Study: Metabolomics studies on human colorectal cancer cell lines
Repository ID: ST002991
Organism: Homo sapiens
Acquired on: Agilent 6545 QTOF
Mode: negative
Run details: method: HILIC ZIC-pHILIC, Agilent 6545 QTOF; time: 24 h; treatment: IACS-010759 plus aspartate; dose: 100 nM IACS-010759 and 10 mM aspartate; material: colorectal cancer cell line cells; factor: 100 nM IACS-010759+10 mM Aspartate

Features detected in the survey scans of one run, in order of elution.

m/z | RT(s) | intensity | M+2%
418.099 | 237 | 6.2e3 | -
745.500 | 237 | 3.3e3 | -
203.146 | 237 | 2.9e3 | -
271.228 | 237 | 2.2e3 | -
256.191 | 238 | 7.9e3 | -
842.549 | 238 | 3.4e3 | -
317.175 | 238 | 2.7e3 | -
272.206 | 239 | 3.8e3 | -
842.584 | 239 | 3.3e3 | -
330.979 | 239 | 7.9e3 | -
256.209 | 239 | 4.3e3 | -
437.272 | 239 | 2.4e3 | -
272.186 | 240 | 7.6e3 | -
173.118 | 240 | 4.3e3 | -
239.092 | 241 | 4.7e3 | -
240.159 | 241 | 3.4e3 | -
271.152 | 241 | 3.2e3 | -
302.196 | 241 | 2.5e3 | -
433.328 | 241 | 2.4e3 | -
345.215 | 241 | 3.9e3 | -
199.097 | 242 | 5.3e3 | -
347.206 | 242 | 2.8e3 | -
303.179 | 242 | 2.6e3 | -
313.186 | 243 | 5.7e3 | -
315.138 | 243 | 3.4e3 | -
463.299 | 243 | 2.4e3 | -
462.299 | 243 | 4.0e3 | -
267.179 | 243 | 3.3e3 | -
262.144 | 243 | 2.6e3 | -
554.308 | 243 | 2.4e3 | -
351.215 | 243 | 2.4e3 | -
480.310 | 244 | 5.0e3 | -
303.158 | 244 | 3.6e3 | -
199.113 | 244 | 2.7e3 | -
870.586 | 244 | 2.6e3 | -
478.295 | 245 | 9.6e3 | -
736.525 | 245 | 2.3e3 | -
99.045 | 246 | 2.9e3 | -
583.343 | 246 | 2.3e3 | -
556.325 | 247 | 6.0e3 | -
337.164 | 247 | 3.1e3 | -
330.189 | 247 | 2.4e3 | -
199.114 | 247 | 2.8e3 | -
257.160 | 247 | 2.8e3 | -
299.184 | 247 | 2.5e3 | -
349.199 | 247 | 2.4e3 | -
250.976 | 248 | 2.9e3 | -
471.942 | 248 | 2.4e3 | -
560.900 | 249 | 7.7e3 | -
582.341 | 249 | 5.8e3 | -
225.149 | 249 | 5.5e3 | -
253.142 | 249 | 3.0e3 | -
286.166 | 249 | 2.3e3 | -
247.456 | 250 | 4.7e3 | -
479.295 | 250 | 3.4e3 | -
604.849 | 250 | 2.8e3 | -
303.153 | 250 | 2.4e3 | -
258.170 | 251 | 1.0e4 | -
331.177 | 251 | 5.9e3 | -
584.356 | 251 | 4.3e3 | -
258.189 | 251 | 4.9e3 | -
842.549 | 251 | 3.2e3 | -
436.283 | 252 | 5.4e3 | -
833.551 | 252 | 3.3e3 | -
365.160 | 252 | 2.3e3 | -
452.277 | 253 | 4.5e3 | -
257.158 | 253 | 3.4e3 | -
234.988 | 253 | 3.0e3 | -
842.582 | 253 | 2.4e3 | -
236.104 | 253 | 2.3e3 | -
556.351 | 253 | 2.9e3 | -
265.168 | 253 | 2.6e3 | -
240.160 | 254 | 2.9e3 | -
450.261 | 254 | 2.7e3 | -
452.301 | 254 | 2.4e3 | -
314.196 | 254 | 2.4e3 | -
331.000 | 255 | 3.6e3 | -
479.297 | 255 | 3.0e3 | -
253.143 | 255 | 2.6e3 | -
359.205 | 255 | 2.3e3 | -
494.992 | 256 | 6.2e3 | -
938.004 | 256 | 3.4e3 | -
842.561 | 256 | 2.6e3 | -
421.226 | 256 | 2.4e3 | -
732.487 | 257 | 2.4e3 | -
223.188 | 258 | 2.9e3 | -
418.099 | 259 | 6.9e3 | -
138.020 | 259 | 4.0e3 | -
190.998 | 259 | 2.5e3 | -
138.033 | 259 | 2.2e3 | -
223.170 | 260 | 6.6e3 | -
191.017 | 260 | 2.9e3 | -
247.154 | 260 | 2.4e3 | -
285.168 | 260 | 2.3e3 | -
239.158 | 260 | 6.7e3 | -
349.203 | 260 | 2.3e3 | -
444.995 | 261 | 5.9e3 | -
197.081 | 261 | 3.2e3 | -
122.912 | 261 | 2.7e3 | -
389.100 | 261 | 2.6e3 | -
230.166 | 261 | 2.3e3 | -
419.252 | 261 | 2.2e3 | -
213.112 | 262 | 4.3e3 | -
295.002 | 262 | 3.5e3 | -
375.201 | 262 | 2.6e3 | -
316.211 | 262 | 2.2e3 | -
746.545 | 262 | 6.2e3 | -
213.130 | 262 | 2.6e3 | -
271.189 | 262 | 2.5e3 | -
225.089 | 263 | 1.1e4 | -
394.998 | 263 | 6.0e3 | -
603.960 | 263 | 5.9e3 | -
361.186 | 263 | 3.3e3 | -
240.099 | 263 | 2.8e3 | -
235.189 | 264 | 5.8e3 | -
301.122 | 264 | 4.5e3 | -
113.060 | 264 | 2.5e3 | -
235.170 | 264 | 1.0e4 | -
225.109 | 264 | 6.4e3 | -
430.243 | 264 | 4.3e3 | -
331.001 | 264 | 3.7e3 | -
255.159 | 265 | 4.1e3 | -
241.108 | 265 | 4.0e3 | -
111.001 | 265 | 3.1e3 | -
360.240 | 266 | 7.9e3 | -
244.176 | 266 | 4.3e3 | -
317.160 | 266 | 7.7e3 | -
317.183 | 266 | 4.9e3 | -
244.154 | 267 | 7.2e3 | -
944.939 | 267 | 3.8e3 | -
904.552 | 267 | 2.7e3 | -
326.186 | 267 | 2.6e3 | -
108.020 | 267 | 2.6e3 | -
247.455 | 268 | 3.0e3 | -
245.160 | 268 | 2.2e3 | -
315.183 | 269 | 3.3e3 | -
287.172 | 269 | 2.8e3 | -
380.998 | 269 | 2.4e3 | -
556.350 | 269 | 2.2e3 | -
315.179 | 270 | 3.2e3 | -
480.969 | 270 | 3.1e3 | -
155.071 | 270 | 4.3e3 | -
183.103 | 270 | 3.6e3 | -
171.102 | 270 | 3.1e3 | -
129.055 | 271 | 1.1e4 | -
243.123 | 271 | 6.5e3 | -
494.993 | 271 | 5.9e3 | -
129.070 | 271 | 5.0e3 | -
243.087 | 271 | 2.7e3 | -
342.046 | 271 | 2.6e3 | -
189.113 | 272 | 9.5e3 | -
344.999 | 272 | 5.9e3 | -
227.092 | 272 | 5.0e3 | -
189.130 | 272 | 4.6e3 | -
526.348 | 272 | 4.3e3 | -
87.008 | 272 | 4.2e3 | -
205.108 | 272 | 4.1e3 | -
1030.352 | 272 | 3.4e3 | -
245.102 | 272 | 3.0e3 | -
345.186 | 272 | 2.8e3 | -
416.227 | 272 | 2.8e3 | -
171.066 | 272 | 2.8e3 | -
275.149 | 272 | 2.7e3 | -
257.194 | 272 | 2.7e3 | -
175.113 | 272 | 2.6e3 | -
199.006 | 272 | 2.4e3 | -
353.196 | 272 | 2.4e3 | -
197.116 | 272 | 2.4e3 | -
155.086 | 272 | 2.3e3 | -
258.139 | 272 | 2.2e3 | -
197.154 | 272 | 1.0e4 | -
289.150 | 272 | 8.9e3 | -
257.139 | 272 | 8.1e3 | -
211.115 | 272 | 7.5e3 | -
175.097 | 272 | 5.9e3 | -
215.092 | 272 | 5.1e3 | -
273.132 | 272 | 4.9e3 | -
197.171 | 272 | 4.6e3 | -
301.165 | 272 | 4.5e3 | -
257.172 | 272 | 4.4e3 | -
157.087 | 272 | 4.2e3 | -
347.170 | 272 | 4.1e3 | -
351.143 | 272 | 4.0e3 | -
345.155 | 272 | 3.9e3 | -
217.108 | 272 | 3.9e3 | -
342.025 | 272 | 3.9e3 | -
203.092 | 272 | 3.9e3 | -
187.097 | 272 | 3.7e3 | -
256.155 | 272 | 3.5e3 | -
329.159 | 272 | 3.1e3 | -
115.076 | 272 | 2.9e3 | -
201.113 | 272 | 2.9e3 | -
385.210 | 272 | 2.8e3 | -
351.172 | 272 | 2.7e3 | -
343.172 | 272 | 2.7e3 | -
205.124 | 272 | 2.4e3 | -
285.132 | 272 | 2.4e3 | -
229.070 | 272 | 2.4e3 | -
169.097 | 272 | 2.4e3 | -
351.215 | 272 | 2.3e3 | -
